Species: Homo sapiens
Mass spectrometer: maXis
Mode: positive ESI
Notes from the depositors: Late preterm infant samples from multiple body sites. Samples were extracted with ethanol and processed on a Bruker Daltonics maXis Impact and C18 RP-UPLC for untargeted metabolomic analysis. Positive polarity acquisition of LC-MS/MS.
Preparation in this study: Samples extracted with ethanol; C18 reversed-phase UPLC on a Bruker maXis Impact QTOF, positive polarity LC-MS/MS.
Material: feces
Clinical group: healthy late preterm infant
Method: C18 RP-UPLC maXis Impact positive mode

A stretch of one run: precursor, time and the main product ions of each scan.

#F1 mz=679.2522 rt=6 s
337.105: 48, 338.109: 12,
365.136: 100, 366.140: 21

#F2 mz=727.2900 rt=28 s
126.057: 12, 167.035: 20,
186.077: 14, 197.045: 14,
204.087: 21, 232.079: 11,
274.092: 100, 275.095: 18,
292.102: 22, 300.117: 15,
318.127: 10, 399.188: 13,
417.201: 11, 506.243: 23

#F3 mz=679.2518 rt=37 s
337.104: 57, 338.109: 12,
365.136: 100, 366.139: 27

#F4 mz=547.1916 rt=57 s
188.071: 6, 233.078: 13,
337.105: 100, 338.110: 18,
339.111: 3

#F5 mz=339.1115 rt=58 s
105.035: 22, 110.073: 8,
120.083: 10, 149.058: 6,
156.078: 8, 163.074: 11,
188.071: 4, 337.105: 100

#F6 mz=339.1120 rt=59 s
105.034: 31, 120.082: 16,
128.108: 5, 156.077: 9,
163.076: 18, 171.075: 3,
337.105: 100, 339.115: 4

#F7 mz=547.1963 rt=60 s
233.079: 11, 337.104: 100,
338.109: 20, 339.111: 3

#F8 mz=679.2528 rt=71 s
337.105: 56, 338.106: 11,
365.137: 100, 366.140: 24,
367.142: 4

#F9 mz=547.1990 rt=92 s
233.079: 12, 337.106: 100,
338.108: 22, 339.106: 6

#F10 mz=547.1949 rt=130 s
233.081: 11, 234.083: 3,
337.106: 100, 338.110: 22

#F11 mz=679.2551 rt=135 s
337.106: 55, 338.111: 10,
365.137: 100, 366.142: 20,
367.145: 4

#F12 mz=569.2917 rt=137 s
164.108: 10, 186.115: 4,
196.135: 13, 210.111: 5,
230.143: 6, 245.187: 5,
251.124: 4, 277.192: 7,
323.197: 100, 324.201: 23,
325.210: 3, 353.210: 11,
371.222: 9, 389.228: 6

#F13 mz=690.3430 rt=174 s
116.070: 5, 213.124: 100,
214.126: 15, 281.094: 5,
301.125: 5, 326.207: 5,
329.118: 13, 330.116: 5,
347.129: 9, 365.139: 7,
394.185: 4, 424.190: 7,
442.198: 7, 460.212: 4

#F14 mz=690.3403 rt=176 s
213.124: 100, 214.128: 9,
248.096: 8, 283.118: 4,
301.123: 5, 326.208: 5,
329.120: 24, 347.128: 12,
365.134: 4, 394.180: 4,
424.189: 12, 442.200: 5,
460.211: 5, 636.310: 6

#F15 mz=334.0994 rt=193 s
105.034: 27, 149.060: 100,
150.065: 14, 197.014: 4,
215.024: 4

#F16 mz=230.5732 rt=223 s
77.040: 10, 95.051: 14,
105.035: 100, 106.038: 12,
149.061: 56, 150.062: 7,
160.991: 10, 163.028: 5,
179.003: 26, 181.040: 5,
197.014: 52, 198.016: 6,
215.024: 83, 216.029: 10

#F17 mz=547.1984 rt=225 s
233.079: 15, 337.106: 100,
338.110: 21

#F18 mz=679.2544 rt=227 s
337.108: 69, 338.112: 14,
365.138: 100, 366.141: 24

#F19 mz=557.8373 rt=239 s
89.061: 58, 133.087: 100,
134.093: 16, 144.079: 56,
166.095: 16, 177.113: 73,
188.104: 19, 221.140: 33,
259.086: 43, 277.093: 30,
391.089: 39

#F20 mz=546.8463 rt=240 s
89.062: 5, 133.086: 10,
177.112: 5, 233.079: 14,
310.157: 5, 337.107: 100,
338.108: 18, 339.111: 4

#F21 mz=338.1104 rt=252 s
105.035: 10, 215.027: 11,
338.112: 100

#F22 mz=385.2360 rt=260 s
86.096: 9, 128.108: 100,
129.111: 13, 212.166: 7,
241.161: 5, 241.196: 13

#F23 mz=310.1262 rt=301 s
71.014: 15, 86.992: 6,
91.054: 5, 100.024: 18,
116.017: 43, 118.034: 31,
120.085: 5, 166.957: 100,
167.963: 6, 168.955: 7,
184.967: 6, 215.024: 7,
223.019: 5

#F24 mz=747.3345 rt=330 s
241.138: 5, 242.141: 5,
299.143: 100, 300.145: 22,
443.190: 4, 457.162: 11,
458.167: 21, 459.164: 4,
461.124: 4, 461.195: 36,
462.201: 15, 744.311: 5

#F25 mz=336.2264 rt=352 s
105.036: 56, 149.063: 100,
150.065: 30, 179.003: 35,
197.013: 63, 215.024: 76,
285.066: 28, 336.224: 33

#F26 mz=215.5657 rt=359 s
56.967: 6, 77.041: 11,
95.052: 22, 105.036: 100,
160.994: 23, 179.002: 46,
197.014: 73, 199.015: 7

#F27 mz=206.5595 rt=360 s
56.969: 6, 77.041: 19,
95.051: 25, 96.055: 6,
105.036: 100, 106.044: 9,
117.000: 7, 150.987: 10,
160.996: 14, 179.003: 36,
197.014: 88, 198.021: 4,
199.044: 6

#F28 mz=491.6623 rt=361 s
105.035: 38, 149.061: 60,
150.065: 6, 179.003: 3,
197.014: 6, 215.025: 10,
267.057: 6, 285.068: 9,
334.100: 100, 335.103: 12,
371.084: 12, 389.095: 9,
475.112: 28, 476.115: 8

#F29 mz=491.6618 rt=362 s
105.035: 42, 106.038: 3,
149.062: 64, 150.065: 7,
197.014: 7, 215.025: 11,
267.057: 6, 285.068: 9,
334.101: 100, 335.103: 12,
371.085: 13, 389.095: 10,
475.112: 28, 476.116: 8

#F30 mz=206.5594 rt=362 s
56.968: 6, 77.040: 21,
95.051: 21, 105.037: 100,
106.037: 6, 150.986: 21,
160.994: 19, 168.998: 12,
179.004: 53, 197.014: 100
